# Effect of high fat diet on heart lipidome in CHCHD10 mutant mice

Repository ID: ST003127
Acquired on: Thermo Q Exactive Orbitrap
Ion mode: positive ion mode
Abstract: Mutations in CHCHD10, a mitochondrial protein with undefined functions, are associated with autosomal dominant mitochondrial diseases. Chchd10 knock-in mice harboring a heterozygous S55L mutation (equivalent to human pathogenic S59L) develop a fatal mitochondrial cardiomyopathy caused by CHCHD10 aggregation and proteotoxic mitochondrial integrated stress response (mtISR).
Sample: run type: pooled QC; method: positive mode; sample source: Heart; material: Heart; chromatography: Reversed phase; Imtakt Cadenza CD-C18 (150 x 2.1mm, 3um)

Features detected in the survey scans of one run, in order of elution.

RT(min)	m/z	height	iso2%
6.70	696.379	2.8e6	-
6.70	710.393	2.6e6	8
6.70	597.332	1.6e6	-
6.70	581.241	1.0e6	-
6.70	846.369	1.0e6	-
6.70	972.479	8.9e5	-
6.70	680.346	8.2e5	-
6.70	792.409	6.8e5	-
6.70	619.314	5.4e5	-
6.70	678.331	5.2e5	-
6.70	658.509	5.0e5	-
6.70	988.618	4.9e5	-
6.70	348.289	4.1e5	-
6.72	426.357	6.8e6	5
6.72	526.313	6.1e6	-
6.72	335.294	2.9e6	-
6.72	700.312	2.1e6	12
6.72	548.295	9.3e5	-
6.72	390.276	7.4e5	-
6.72	1010.598	5.0e5	-
6.72	453.441	4.8e5	-
6.72	397.378	3.9e5	-
6.75	374.302	2.1e6	-
6.77	506.360	6.0e6	5
6.77	425.265	7.2e5	-
6.77	441.239	7.0e5	-
6.77	420.310	4.1e5	-
6.77	528.342	4.1e5	-
6.79	623.348	4.5e6	7
6.79	358.367	2.7e6	4
6.79	504.342	1.3e6	-
6.79	645.330	1.3e6	-
6.79	614.482	4.9e5	-
6.82	452.373	5.8e6	5
6.82	532.337	3.5e6	5
6.82	324.289	2.1e6	-
6.82	548.311	1.0e6	-
6.82	380.336	5.4e5	-
6.82	363.310	4.4e5	-
6.84	574.386	7.8e5	-
6.91	536.371	3.4e6	6
6.91	570.456	5.4e5	-
6.93	460.279	4.5e6	3
6.93	650.439	4.0e6	10
6.93	482.262	1.1e6	-
6.93	530.358	8.4e5	-
6.93	875.587	8.2e5	10
6.93	476.254	6.9e5	-
6.93	676.454	6.0e5	-
6.93	495.308	6.0e5	-
6.93	513.319	5.8e5	-
6.93	535.300	4.8e5	-
6.93	897.570	4.4e5	-
6.93	672.421	3.9e5	-
6.96	430.390	5.6e5	-
6.96	912.164	3.9e5	-
6.96	694.511	3.8e5	-
6.98	369.384	7.6e5	-
6.98	336.310	4.5e5	-
7.01	400.378	3.9e5	-
7.03	526.430	6.0e5	-
7.03	649.364	4.9e5	-
7.06	440.373	4.7e5	-
7.06	650.482	4.0e5	-
7.08	468.308	2.8e6	4
7.08	490.290	5.6e5	-
7.10	486.295	2.7e6	4
7.10	440.313	7.8e5	-
7.10	508.277	7.3e5	-
7.11	420.331	5.2e5	-
7.15	311.258	5.6e5	-
7.18	482.404	6.6e5	-
7.20	546.352	4.3e6	-
7.20	562.326	1.1e6	6
7.20	638.402	1.1e6	-
7.24	466.330	6.3e5	-
7.25	511.318	9.0e5	-
7.25	489.335	6.2e5	-
7.25	359.272	4.4e5	-
7.28	550.386	3.0e6	5
7.28	563.265	6.3e5	10
7.30	270.315	2.0e6	2
7.31	338.341	4.6e5	-
7.31	916.656	4.4e5	-
7.35	480.404	2.9e6	-
7.35	472.399	2.1e6	5
7.35	327.300	7.9e5	-
7.35	587.348	4.9e5	-
7.35	438.378	4.7e5	-
7.35	565.367	4.3e5	-
7.37	326.378	5.1e5	-
7.42	498.415	1.7e6	-
7.42	872.629	1.6e6	-
7.42	554.175	1.4e6	-
7.42	354.336	5.6e5	-
7.42	537.333	5.5e5	-
7.44	608.391	1.2e6	-
7.44	324.325	8.6e5	-
7.44	355.069	4.4e5	-
7.46	622.407	2.1e6	-
7.46	608.323	1.4e6	-
7.46	552.831	6.8e5	-
7.46	565.329	6.5e5	-
7.49	506.359	4.7e6	-
7.49	808.533	2.9e6	-
7.49	1074.190	2.6e6	-
7.49	550.826	1.1e6	-
7.49	524.688	1.0e6	-
7.49	506.344	8.5e5	-
7.49	442.388	6.4e5	-
7.51	1085.687	5.7e6	39
7.51	1070.215	4.8e6	-
7.51	805.025	2.1e6	-
7.51	1066.704	2.0e6	-
7.51	1058.720	1.5e6	-
7.51	815.011	9.3e5	-
7.51	839.100	7.9e5	-
7.51	1111.703	4.2e5	-
7.54	482.324	4.7e6	-
7.54	507.361	3.0e6	-
7.54	828.603	2.8e6	-
7.54	1005.685	1.4e6	-
7.54	813.012	4.0e5	-
7.56	808.032	4.8e6	-
7.56	1073.748	4.8e6	-
7.56	543.341	2.6e6	-
7.56	427.389	1.4e6	-
7.56	679.475	1.1e6	-
7.56	341.304	8.2e5	-
7.58	1095.731	1.0e6	-
7.58	1154.689	8.6e5	-
7.58	374.362	7.9e5	-
7.60	614.340	1.5e6	-
7.60	655.438	8.7e5	-
7.60	809.576	8.5e5	-
7.60	1027.668	6.8e5	-
7.63	572.367	2.4e6	-
7.63	733.436	1.7e6	-
7.63	631.328	1.4e6	-
7.63	588.342	8.0e5	-
7.63	529.398	4.8e5	-
7.65	784.576	5.1e6	13
7.65	714.534	7.9e5	-
7.65	647.302	4.4e5	-
7.65	649.364	4.0e5	-
7.65	810.079	3.9e5	-
7.68	452.312	5.7e5	-
7.68	830.552	4.5e5	-
7.70	300.289	2.2e6	-
7.70	563.348	9.3e5	-
7.70	838.597	4.0e5	-
7.73	541.366	8.5e5	-
7.73	442.388	6.6e5	-
7.73	411.303	4.5e5	-
7.75	354.336	3.1e6	-
7.75	376.318	1.2e6	-
7.75	540.446	6.2e5	-
7.75	666.469	4.7e5	-
7.75	468.403	3.8e5	-
7.78	694.463	2.0e6	-
7.78	510.355	1.3e6	-
7.78	670.509	1.1e6	7
7.78	380.351	5.1e5	-
7.78	588.258	4.9e5	-
7.78	532.337	4.9e5	-
7.78	716.446	3.9e5	-
7.78	940.194	3.9e5	-
7.80	740.550	8.3e6	12
7.80	650.438	1.1e6	-
7.80	1029.586	5.0e5	-
7.83	520.280	6.7e6	8
7.83	464.313	6.4e6	5
7.83	1005.685	5.6e6	17
7.83	341.304	4.9e6	3
7.83	1027.667	2.5e6	17
7.83	1001.588	1.9e6	29
7.83	1007.603	1.9e6	16
7.83	336.325	1.6e6	-
7.83	566.275	7.6e5	-
7.83	986.122	7.3e5	-
7.83	1023.571	6.4e5	26
7.83	993.604	4.9e5	-
7.83	1019.557	4.8e5	64
7.83	867.618	4.7e5	-
7.83	523.358	4.6e5	-
7.83	310.309	4.6e5	-
7.83	814.557	4.4e5	-
7.83	1043.641	4.1e5	-
7.83	1016.548	4.0e5	-
7.83	1005.095	3.9e5	-
7.83	982.612	3.9e5	-
7.83	421.271	3.8e5	-
7.85	996.612	6.2e5	-
7.85	691.390	4.9e5	-
7.85	501.297	4.9e5	-
7.85	319.299	4.8e5	-
7.85	583.443	4.6e5	-
7.85	741.954	4.0e5	-
7.85	669.407	3.9e5	-
7.87	566.381	3.4e6	8
